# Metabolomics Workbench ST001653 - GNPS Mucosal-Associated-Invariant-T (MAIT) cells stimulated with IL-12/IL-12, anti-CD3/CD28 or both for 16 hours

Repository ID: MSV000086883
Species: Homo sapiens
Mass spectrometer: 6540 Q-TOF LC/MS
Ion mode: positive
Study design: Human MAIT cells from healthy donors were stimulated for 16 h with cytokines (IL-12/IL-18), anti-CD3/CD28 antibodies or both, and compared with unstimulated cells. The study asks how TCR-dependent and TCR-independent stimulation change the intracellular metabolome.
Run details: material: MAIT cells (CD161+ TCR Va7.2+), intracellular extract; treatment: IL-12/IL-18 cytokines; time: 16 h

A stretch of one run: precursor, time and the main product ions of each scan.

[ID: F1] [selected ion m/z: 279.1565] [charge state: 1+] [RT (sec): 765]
mass,rel_int
279.155,1.00
84.958,0.89
80.947,0.83
210.109,0.66
189.044,0.62
224.126,0.50
82.945,0.45
223.020,0.35
198.932,0.33
207.003,0.28
61.992,0.22
93.029,0.21
176.911,0.19
134.138,0.19
222.064,0.18
84.980,0.13
207.098,0.12
189.084,0.10
238.889,0.09
219.224,0.07
219.242,0.07
136.009,0.03
END

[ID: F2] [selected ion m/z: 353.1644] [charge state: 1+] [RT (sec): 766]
mass,rel_int
162.126,1.00
293.024,0.50
80.947,0.49
237.110,0.45
335.149,0.39
69.034,0.35
188.918,0.32
295.029,0.26
190.085,0.24
251.124,0.24
273.133,0.22
87.023,0.21
265.098,0.20
174.056,0.18
136.076,0.17
121.098,0.17
312.995,0.17
178.190,0.15
160.038,0.14
302.807,0.13
292.156,0.13
323.181,0.13
END

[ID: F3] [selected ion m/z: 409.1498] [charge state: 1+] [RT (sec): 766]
mass,rel_int
392.206,1.00
150.064,0.94
353.193,0.82
296.007,0.76
393.243,0.68
218.096,0.61
180.899,0.48
173.050,0.39
394.227,0.37
231.179,0.32
391.207,0.30
350.196,0.30
192.074,0.26
367.168,0.24
89.059,0.22
214.918,0.21
364.739,0.20
320.811,0.17
361.263,0.15
333.400,0.13
363.276,0.12
248.305,0.12
END

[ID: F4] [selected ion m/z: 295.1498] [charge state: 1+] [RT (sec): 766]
mass,rel_int
295.152,1.00
192.937,0.47
79.052,0.46
197.047,0.40
235.091,0.37
277.186,0.18
207.064,0.15
213.867,0.08
277.218,0.07
237.284,0.06
235.124,0.06
192.970,0.04
179.040,0.02
END

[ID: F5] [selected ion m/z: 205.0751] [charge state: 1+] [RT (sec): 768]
mass,rel_int
148.946,1.00
84.959,0.56
146.056,0.40
185.005,0.34
188.904,0.33
116.971,0.32
133.061,0.28
60.925,0.22
79.978,0.19
133.843,0.11
80.867,0.10
149.014,0.07
140.109,0.06
185.175,0.04
END

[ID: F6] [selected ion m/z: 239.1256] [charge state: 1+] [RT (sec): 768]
mass,rel_int
191.905,1.00
92.047,0.66
111.042,0.61
105.030,0.56
151.072,0.36
146.094,0.22
84.956,0.19
193.070,0.18
61.947,0.16
180.903,0.15
122.052,0.10
63.080,0.08
191.978,0.06
105.061,0.06
118.970,0.03
92.089,0.03
END

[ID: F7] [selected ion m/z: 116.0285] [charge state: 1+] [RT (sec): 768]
mass,rel_int
75.002,1.00
78.996,0.77
86.017,0.50
90.988,0.29
77.005,0.24
79.039,0.05
86.046,0.04
74.931,0.04
75.042,0.03
END

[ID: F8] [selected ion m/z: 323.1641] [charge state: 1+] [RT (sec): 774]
mass,rel_int
195.102,1.00
83.046,0.87
237.045,0.85
73.030,0.83
265.063,0.81
186.913,0.77
291.150,0.69
196.039,0.67
184.170,0.64
220.960,0.63
251.120,0.48
136.058,0.46
123.040,0.44
218.882,0.30
187.207,0.24
293.174,0.23
305.167,0.20
175.053,0.17
251.140,0.16
310.170,0.15
151.012,0.13
275.235,0.13
END

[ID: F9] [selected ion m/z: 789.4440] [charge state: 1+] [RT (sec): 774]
mass,rel_int
789.442,1.00
732.739,0.17
784.414,0.14
618.658,0.13
260.098,0.12
755.553,0.09
596.228,0.07
472.245,0.06
731.494,0.04
72.081,0.04
724.097,0.03
620.329,0.03
595.754,0.02
704.215,0.02
81.030,0.02
784.492,0.02
784.132,0.02
562.102,0.02
597.390,0.02
549.634,0.02
80.959,0.01
596.276,0.01
END

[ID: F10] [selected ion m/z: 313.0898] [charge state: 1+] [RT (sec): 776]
mass,rel_int
159.062,1.00
155.031,0.41
269.073,0.34
199.025,0.30
313.088,0.22
167.054,0.21
227.159,0.21
118.085,0.20
275.074,0.18
186.895,0.12
156.035,0.10
182.082,0.08
236.887,0.08
198.145,0.08
99.114,0.07
63.946,0.07
111.913,0.06
269.120,0.05
159.117,0.05
109.046,0.05
241.240,0.04
102.088,0.04
END

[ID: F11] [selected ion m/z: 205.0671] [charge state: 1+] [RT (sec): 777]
mass,rel_int
146.061,1.00
128.944,0.72
152.107,0.70
125.997,0.20
158.890,0.12
147.012,0.11
146.110,0.10
146.126,0.09
192.245,0.06
128.993,0.04
152.177,0.03
END

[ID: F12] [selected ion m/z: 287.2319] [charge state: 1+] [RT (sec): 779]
mass,rel_int
184.168,1.00
185.174,0.42
127.109,0.39
90.976,0.26
104.991,0.19
145.051,0.14
265.794,0.12
230.064,0.12
245.153,0.12
255.116,0.09
138.094,0.09
202.857,0.09
155.080,0.08
128.070,0.08
258.146,0.07
147.075,0.07
202.098,0.06
271.153,0.04
185.811,0.03
66.997,0.02
160.824,0.02
183.905,0.02
END

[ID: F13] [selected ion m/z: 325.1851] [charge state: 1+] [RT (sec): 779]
mass,rel_int
325.184,1.00
114.061,0.80
268.911,0.77
155.069,0.69
165.086,0.69
266.882,0.66
142.024,0.62
204.904,0.57
267.177,0.52
191.056,0.50
290.922,0.50
83.009,0.49
194.855,0.46
281.173,0.44
237.103,0.41
207.100,0.40
285.130,0.40
219.097,0.38
226.899,0.31
184.172,0.31
97.066,0.27
194.941,0.22
END

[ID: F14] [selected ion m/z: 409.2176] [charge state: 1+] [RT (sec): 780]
mass,rel_int
165.105,1.00
279.154,0.92
409.220,0.69
244.869,0.67
188.050,0.67
353.139,0.55
241.032,0.51
279.119,0.51
90.973,0.49
343.245,0.45
276.982,0.44
93.070,0.44
324.914,0.43
379.244,0.40
323.757,0.33
341.020,0.32
137.011,0.30
89.058,0.27
351.757,0.22
181.080,0.22
346.906,0.22
191.069,0.21
END

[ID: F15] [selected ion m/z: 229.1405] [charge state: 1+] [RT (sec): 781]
mass,rel_int
158.961,1.00
172.937,0.79
140.869,0.69
111.081,0.69
83.048,0.59
102.019,0.56
174.899,0.51
130.122,0.48
205.887,0.33
182.934,0.24
227.084,0.21
95.879,0.17
219.013,0.11
159.021,0.05
85.002,0.05
85.012,0.03
102.077,0.03
END

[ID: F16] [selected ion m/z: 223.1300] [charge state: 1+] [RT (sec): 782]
mass,rel_int
123.082,1.00
165.086,0.93
93.067,0.92
105.067,0.77
98.066,0.70
196.996,0.64
91.053,0.58
138.023,0.50
210.839,0.44
139.129,0.26
133.100,0.24
99.968,0.18
160.958,0.16
93.093,0.12
140.975,0.09
120.991,0.09
123.131,0.08
135.000,0.07
165.182,0.07
197.030,0.06
98.103,0.05
197.089,0.05
END

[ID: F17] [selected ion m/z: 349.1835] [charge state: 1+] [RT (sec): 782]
mass,rel_int
349.183,1.00
193.136,0.19
82.072,0.15
153.071,0.13
163.073,0.12
265.137,0.10
195.058,0.10
140.104,0.10
293.133,0.07
237.102,0.05
239.099,0.05
125.107,0.04
90.975,0.04
180.203,0.03
214.050,0.02
236.973,0.02
82.099,0.02
275.119,0.01
115.146,0.01
82.118,0.01
193.200,0.01
163.120,0.01
END

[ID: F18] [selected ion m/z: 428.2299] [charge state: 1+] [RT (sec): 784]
mass,rel_int
428.231,1.00
158.965,0.06
281.138,0.05
82.944,0.05
168.133,0.05
80.947,0.05
216.173,0.04
363.983,0.04
308.257,0.04
296.177,0.03
233.043,0.03
385.029,0.02
289.058,0.02
316.101,0.02
124.074,0.02
226.945,0.02
115.865,0.02
383.135,0.02
405.768,0.02
411.922,0.02
73.064,0.02
END

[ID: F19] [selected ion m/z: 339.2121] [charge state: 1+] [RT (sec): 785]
mass,rel_int
339.213,1.00
267.158,0.36
123.114,0.35
281.136,0.28
223.093,0.26
84.079,0.21
265.140,0.19
111.026,0.19
321.202,0.18
139.039,0.18
234.046,0.17
209.092,0.17
123.081,0.16
239.160,0.16
230.077,0.15
163.071,0.12
227.090,0.11
261.799,0.11
238.139,0.10
83.084,0.08
90.974,0.07
292.883,0.07
END

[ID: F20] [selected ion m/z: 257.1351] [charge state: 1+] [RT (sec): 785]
mass,rel_int
140.141,1.00
163.111,0.87
200.875,0.77
147.013,0.69
107.045,0.63
84.958,0.54
257.132,0.54
154.967,0.46
224.231,0.33
225.056,0.30
81.985,0.26
142.137,0.13
140.182,0.07
165.947,0.06
84.986,0.06
224.264,0.05
145.007,0.05
END

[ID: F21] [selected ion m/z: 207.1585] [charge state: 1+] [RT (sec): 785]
mass,rel_int
149.106,1.00
119.085,0.61
163.106,0.41
109.942,0.14
END

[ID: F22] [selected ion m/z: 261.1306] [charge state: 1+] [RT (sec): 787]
mass,rel_int
261.130,1.00
162.927,0.18
149.095,0.15
196.915,0.12
95.085,0.09
128.068,0.07
123.115,0.03
140.917,0.03
162.963,0.02
180.879,0.02
84.957,0.02
196.953,0.01
98.861,0.01
163.000,0.01
123.923,0.01
149.154,0.01
END

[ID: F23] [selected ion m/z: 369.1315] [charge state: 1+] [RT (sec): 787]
mass,rel_int
235.089,1.00
286.866,0.98
211.055,0.93
72.080,0.90
329.126,0.81
96.919,0.76
178.089,0.69
181.081,0.57
223.092,0.56
111.080,0.54
339.170,0.42
197.075,0.37
337.160,0.32
93.030,0.30
237.904,0.28
246.275,0.20
135.997,0.19
324.066,0.18
242.815,0.16
217.265,0.15
72.099,0.13
161.169,0.11
END

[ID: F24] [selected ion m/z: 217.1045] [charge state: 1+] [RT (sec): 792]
mass,rel_int
129.069,1.00
93.068,0.76
128.073,0.59
129.900,0.48
145.099,0.46
82.944,0.46
136.930,0.42
137.920,0.37
175.996,0.36
62.981,0.30
114.946,0.18
84.958,0.13
129.924,0.13
62.995,0.06
93.106,0.05
129.133,0.03
82.973,0.03
196.074,0.03
145.136,0.02
END

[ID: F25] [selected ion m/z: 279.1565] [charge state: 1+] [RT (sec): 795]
mass,rel_int
279.155,1.00
222.912,0.95
111.082,0.79
198.937,0.77
192.110,0.46
221.109,0.44
162.091,0.39
133.103,0.36
236.037,0.36
195.065,0.33
84.958,0.32
263.158,0.30
223.249,0.22
149.129,0.22
223.103,0.20
216.938,0.12
232.871,0.12
81.031,0.12
150.893,0.12
222.952,0.11
223.186,0.10
233.249,0.09
END

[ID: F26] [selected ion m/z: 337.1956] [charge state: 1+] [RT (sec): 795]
mass,rel_int
337.197,1.00
165.154,0.44
62.998,0.34
71.050,0.30
193.085,0.30
261.157,0.29
321.168,0.29
123.042,0.27
278.902,0.26
251.122,0.25
265.099,0.24
207.061,0.24
261.192,0.22
322.202,0.21
248.994,0.19
267.155,0.18
239.093,0.16
195.042,0.16
319.156,0.15
95.050,0.15
220.101,0.14
189.199,0.14
END

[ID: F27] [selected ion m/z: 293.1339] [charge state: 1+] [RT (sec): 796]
mass,rel_int
90.975,1.00
176.107,0.67
293.137,0.56
137.055,0.54
275.166,0.51
210.120,0.45
221.164,0.33
73.026,0.28
172.858,0.26
211.024,0.25
277.158,0.21
84.958,0.20
164.869,0.12
180.865,0.11
91.000,0.10
137.090,0.06
275.210,0.04
167.078,0.03
210.204,0.03
210.173,0.03
176.166,0.02
END

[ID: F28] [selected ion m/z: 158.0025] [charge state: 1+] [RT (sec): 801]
mass,rel_int
72.986,1.00
86.018,0.26
94.069,0.11
146.084,0.09
73.031,0.04
END

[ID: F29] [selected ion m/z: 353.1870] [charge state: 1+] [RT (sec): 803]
mass,rel_int
353.188,1.00
80.948,0.60
90.975,0.56
116.068,0.48
181.082,0.35
338.134,0.33
237.104,0.32
122.037,0.29
258.058,0.29
139.037,0.28
250.146,0.28
177.083,0.27
82.946,0.25
335.183,0.25
312.891,0.24
208.066,0.24
349.735,0.23
155.056,0.22
321.038,0.21
235.092,0.19
225.109,0.17
229.103,0.17
END

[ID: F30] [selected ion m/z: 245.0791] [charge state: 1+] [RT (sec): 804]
mass,rel_int
109.991,1.00
202.914,0.69
142.106,0.26
115.964,0.17
202.979,0.05
END

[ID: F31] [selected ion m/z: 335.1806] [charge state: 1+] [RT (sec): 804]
mass,rel_int
252.868,1.00
317.167,0.92
99.043,0.85
335.183,0.79
225.161,0.55
279.159,0.55
110.021,0.53
115.002,0.50
273.061,0.49
198.084,0.48
278.120,0.38
226.028,0.34
309.191,0.32
136.059,0.31
258.870,0.31
203.100,0.30
166.095,0.28
289.097,0.27
205.083,0.26
181.080,0.26
270.855,0.26
64.978,0.24
END

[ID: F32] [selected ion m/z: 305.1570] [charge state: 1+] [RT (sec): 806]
mass,rel_int
305.158,1.00
144.979,0.09
136.061,0.09
90.977,0.07
289.140,0.07
176.066,0.06
199.978,0.06
171.091,0.06
276.126,0.06
168.866,0.06
178.944,0.05
195.029,0.05
119.922,0.04
272.050,0.03
214.886,0.02
103.952,0.02
265.199,0.01
136.098,0.01
272.075,0.01
END

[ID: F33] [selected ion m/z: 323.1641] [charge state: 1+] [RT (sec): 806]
mass,rel_int
145.017,1.00
136.061,0.66
122.057,0.47
308.170,0.36
270.884,0.34
152.055,0.34
247.046,0.30
267.049,0.27
95.083,0.26
188.072,0.24
172.034,0.24
232.171,0.23
219.100,0.23
265.030,0.20
163.071,0.16
189.045,0.16
86.095,0.15
135.041,0.14
265.085,0.12
293.132,0.10
126.982,0.10
291.157,0.08
END

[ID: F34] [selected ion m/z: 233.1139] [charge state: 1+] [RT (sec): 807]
mass,rel_int
84.960,1.00
118.084,0.55
129.068,0.54
156.954,0.46
187.017,0.38
151.036,0.36
143.085,0.27
176.005,0.20
199.180,0.19
170.932,0.12
112.114,0.11
218.190,0.10
129.097,0.06
120.039,0.06
143.108,0.04
129.128,0.04
187.055,0.03
143.132,0.02
END

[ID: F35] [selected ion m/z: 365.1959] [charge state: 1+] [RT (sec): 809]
mass,rel_int
313.831,1.00
191.104,0.93
177.086,0.87
251.064,0.61
219.102,0.58
269.955,0.53
209.078,0.52
235.105,0.45
248.181,0.45
87.091,0.41
280.898,0.40
190.084,0.37
306.871,0.36
322.802,0.35
321.118,0.33
277.092,0.32
331.171,0.30
193.115,0.30
231.802,0.24
331.029,0.20
271.100,0.19
176.138,0.19
END

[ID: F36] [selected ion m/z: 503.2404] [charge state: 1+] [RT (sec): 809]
mass,rel_int
472.254,1.00
480.241,0.75
129.102,0.44
480.738,0.41
163.074,0.36
472.746,0.33
120.076,0.29
442.754,0.29
212.127,0.28
217.066,0.26
448.020,0.24
458.727,0.24
473.758,0.22
133.084,0.21
402.813,0.20
233.066,0.18
458.221,0.17
390.759,0.15
457.026,0.15
314.919,0.14
403.802,0.14
482.774,0.11
END

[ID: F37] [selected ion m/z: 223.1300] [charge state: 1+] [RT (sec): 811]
mass,rel_int
133.913,1.00
135.891,0.80
111.117,0.66
149.019,0.46
163.131,0.35
164.928,0.35
191.095,0.34
141.932,0.28
180.136,0.22
114.981,0.22
110.975,0.18
133.940,0.15
97.944,0.13
176.800,0.12
111.140,0.06
135.952,0.05
133.966,0.04
END

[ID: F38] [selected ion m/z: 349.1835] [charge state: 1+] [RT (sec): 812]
mass,rel_int
349.180,1.00
192.996,0.38
235.091,0.34
285.193,0.29
161.018,0.23
264.129,0.22
185.129,0.19
263.129,0.16
83.074,0.16
319.151,0.15
177.051,0.13
304.997,0.09
90.977,0.09
179.032,0.09
274.906,0.07
298.289,0.06
238.061,0.05
305.166,0.05
161.045,0.05
290.049,0.04
210.109,0.03
168.872,0.03
END

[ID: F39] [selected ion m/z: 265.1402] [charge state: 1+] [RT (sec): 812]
mass,rel_int
71.049,1.00
181.053,1.00
247.100,0.99
248.960,0.93
126.967,0.91
222.075,0.82
151.110,0.77
136.036,0.77
137.059,0.72
116.999,0.71
89.056,0.47
165.089,0.35
260.017,0.15
70.067,0.12
151.145,0.07
119.841,0.05
127.012,0.03
END

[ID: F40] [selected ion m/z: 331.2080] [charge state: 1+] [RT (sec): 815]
mass,rel_int
331.209,1.00
242.811,0.10
207.851,0.09
195.884,0.09
109.103,0.09
227.071,0.09
165.056,0.08
80.947,0.07
82.944,0.06
250.910,0.05
286.822,0.05
274.890,0.04
129.097,0.03
192.995,0.03
208.052,0.03
170.052,0.03
90.973,0.02
255.088,0.02
225.954,0.02
220.863,0.02
178.227,0.01
109.131,0.01
END

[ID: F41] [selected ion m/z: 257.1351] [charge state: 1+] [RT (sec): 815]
mass,rel_int
257.137,1.00
217.803,0.64
110.042,0.62
111.080,0.49
73.027,0.47
227.113,0.45
135.997,0.42
208.125,0.33
242.246,0.30
241.095,0.28
115.972,0.19
213.196,0.08
110.085,0.03
END

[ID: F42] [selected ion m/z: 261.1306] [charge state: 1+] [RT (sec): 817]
mass,rel_int
261.129,1.00
176.872,0.15
136.929,0.14
159.978,0.12
200.161,0.11
136.058,0.07
189.204,0.04
182.934,0.04
133.848,0.03
136.957,0.02
200.203,0.01
176.924,0.01
END

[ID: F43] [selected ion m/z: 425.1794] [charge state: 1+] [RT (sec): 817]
mass,rel_int
425.176,1.00
359.260,0.21
196.103,0.14
174.010,0.13
236.970,0.10
223.104,0.10
288.924,0.09
295.205,0.09
373.858,0.08
297.094,0.08
170.947,0.08
236.101,0.08
295.935,0.07
365.157,0.07
282.855,0.07
381.219,0.07
396.168,0.06
167.106,0.06
299.115,0.05
340.889,0.05
158.961,0.04
220.931,0.04
END

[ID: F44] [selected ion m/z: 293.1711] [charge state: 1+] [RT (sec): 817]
mass,rel_int
80.947,1.00
74.057,0.74
90.974,0.62
112.046,0.61
293.173,0.52
235.132,0.48
69.043,0.46
277.137,0.43
193.078,0.39
92.965,0.33
207.094,0.28
172.971,0.10
185.074,0.09
80.971,0.08
277.170,0.07
74.083,0.05
110.841,0.05
69.066,0.04
80.987,0.04
74.101,0.04
91.007,0.02
235.198,0.02
END

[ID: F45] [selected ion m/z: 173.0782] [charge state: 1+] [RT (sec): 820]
mass,rel_int
132.904,1.00
80.963,0.90
103.954,0.50
94.034,0.23
146.077,0.22
85.961,0.13
98.973,0.13
112.991,0.12
84.094,0.09
97.972,0.08
103.981,0.08
81.002,0.05
98.983,0.04
146.102,0.03
END

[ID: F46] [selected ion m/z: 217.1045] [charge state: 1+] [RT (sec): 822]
mass,rel_int
217.106,1.00
198.929,0.23
84.958,0.18
128.142,0.16
144.911,0.16
111.043,0.13
198.126,0.11
144.927,0.06
END

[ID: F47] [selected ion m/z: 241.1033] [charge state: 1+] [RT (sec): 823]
mass,rel_int
209.898,1.00
114.089,0.83
157.093,0.74
132.917,0.46
170.078,0.43
153.003,0.30
118.084,0.25
209.116,0.19
92.051,0.18
135.078,0.11
193.937,0.09
209.938,0.08
210.997,0.06
155.940,0.05
84.960,0.05
199.175,0.05
209.982,0.04
END

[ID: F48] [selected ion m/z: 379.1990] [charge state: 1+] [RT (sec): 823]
mass,rel_int
87.043,1.00
190.118,0.67
278.207,0.65
173.114,0.54
254.208,0.52
263.163,0.49
362.157,0.45
217.980,0.45
93.067,0.42
220.027,0.40
300.132,0.34
84.078,0.33
323.265,0.32
277.100,0.29
328.209,0.24
304.164,0.24
273.187,0.23
237.112,0.22
350.164,0.21
111.013,0.21
287.054,0.15
223.129,0.11
END

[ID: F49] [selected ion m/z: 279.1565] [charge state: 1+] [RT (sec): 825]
mass,rel_int
221.118,1.00
145.020,0.67
192.172,0.66
261.162,0.61
201.886,0.58
116.102,0.57
95.086,0.56
222.116,0.54
156.887,0.51
126.056,0.49
167.063,0.36
107.084,0.27
83.083,0.20
214.916,0.18
157.096,0.18
223.118,0.07
222.147,0.07
145.052,0.06
201.949,0.03
156.930,0.03
END

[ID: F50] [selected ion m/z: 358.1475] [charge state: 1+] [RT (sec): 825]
mass,rel_int
311.144,1.00
226.081,0.87
126.051,0.46
169.017,0.44
184.013,0.32
133.048,0.31
186.910,0.30
134.033,0.25
211.058,0.25
228.978,0.23
168.034,0.22
288.823,0.21
155.063,0.21
122.031,0.18
112.051,0.17
358.145,0.17
294.872,0.16
277.090,0.15
158.915,0.15
238.911,0.15
197.959,0.12
288.855,0.11
END

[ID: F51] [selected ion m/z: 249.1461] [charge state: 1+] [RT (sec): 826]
mass,rel_int
179.131,1.00
207.070,0.74
249.146,0.64
208.910,0.62
223.107,0.62
74.929,0.49
154.018,0.46
198.932,0.40
135.979,0.30
89.058,0.28
161.129,0.27
96.963,0.22
61.028,0.15
175.833,0.12
200.916,0.10
85.031,0.08
154.049,0.07
175.847,0.05
60.078,0.04
179.199,0.03
198.978,0.03
END

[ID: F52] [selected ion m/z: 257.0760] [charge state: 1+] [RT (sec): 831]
mass,rel_int
62.061,1.00
242.247,0.66
257.077,0.52
199.929,0.50
238.923,0.40
88.074,0.40
83.085,0.36
65.036,0.24
171.061,0.19
129.877,0.16
163.039,0.16
171.073,0.08
92.925,0.08
214.233,0.08
101.061,0.07
83.915,0.07
229.080,0.07
229.093,0.05
238.982,0.03
241.845,0.03
END

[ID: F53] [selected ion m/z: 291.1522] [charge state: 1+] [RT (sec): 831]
mass,rel_int
207.068,1.00
100.047,0.19
251.058,0.15
291.152,0.13
188.928,0.13
262.964,0.08
252.062,0.07
275.153,0.05
227.221,0.04
207.129,0.03
138.016,0.02
END

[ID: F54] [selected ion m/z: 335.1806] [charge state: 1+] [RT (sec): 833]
mass,rel_int
135.079,1.00
200.103,0.87
293.200,0.65
335.182,0.60
235.124,0.57
233.068,0.55
320.187,0.50
305.169,0.49
175.061,0.49
258.874,0.48
237.108,0.48
250.913,0.46
140.916,0.40
182.113,0.40
275.163,0.39
292.146,0.38
106.037,0.34
193.083,0.32
277.139,0.32
251.832,0.26
115.005,0.17
249.144,0.16
END

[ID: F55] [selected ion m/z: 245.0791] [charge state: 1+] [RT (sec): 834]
mass,rel_int
149.956,1.00
151.070,0.67
160.899,0.65
105.062,0.65
112.074,0.46
64.977,0.36
216.906,0.23
187.072,0.12
64.993,0.11
186.989,0.06
187.039,0.05
END

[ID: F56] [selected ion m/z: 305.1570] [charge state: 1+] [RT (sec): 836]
mass,rel_int
305.158,1.00
61.953,0.19
136.059,0.18
199.850,0.13
161.135,0.12
160.072,0.10
267.029,0.10
286.844,0.09
288.135,0.06
237.077,0.05
207.068,0.05
69.069,0.04
267.709,0.04
223.040,0.03
180.851,0.02
287.283,0.02
203.857,0.02
287.902,0.02
287.943,0.02
264.078,0.02
61.984,0.01
END

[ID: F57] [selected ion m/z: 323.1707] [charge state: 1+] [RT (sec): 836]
mass,rel_int
86.095,1.00
97.063,0.87
257.077,0.84
305.171,0.83
306.849,0.68
308.140,0.68
250.908,0.63
162.877,0.56
237.111,0.56
91.054,0.54
268.820,0.52
140.106,0.51
263.125,0.49
220.104,0.42
251.158,0.22
275.882,0.19
306.883,0.19
233.159,0.18
72.881,0.16
86.119,0.14
122.029,0.13
308.185,0.12
END

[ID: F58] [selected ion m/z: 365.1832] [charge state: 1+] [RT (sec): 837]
mass,rel_int
123.040,1.00
233.068,0.73
291.158,0.71
206.002,0.62
191.103,0.62
335.177,0.61
139.063,0.58
100.074,0.52
293.170,0.52
181.083,0.51
132.986,0.49
329.141,0.41
350.260,0.41
267.121,0.40
216.061,0.37
167.065,0.37
247.131,0.30
277.136,0.29
144.097,0.27
319.939,0.26
151.073,0.23
263.017,0.18
END

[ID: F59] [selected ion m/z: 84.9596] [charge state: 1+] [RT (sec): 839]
mass,rel_int
84.958,1.00
84.986,0.10
85.012,0.09
END

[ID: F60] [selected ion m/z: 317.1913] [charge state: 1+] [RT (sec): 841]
mass,rel_int
317.193,1.00
86.059,0.23
82.946,0.16
110.030,0.12
270.242,0.12
199.887,0.10
191.876,0.09
212.094,0.08
201.882,0.07
183.115,0.07
167.096,0.06
302.166,0.05
184.095,0.05
268.873,0.04
264.870,0.03
166.089,0.03
185.108,0.03
64.040,0.02
306.758,0.02
245.991,0.01
212.752,0.01
199.947,0.01
END
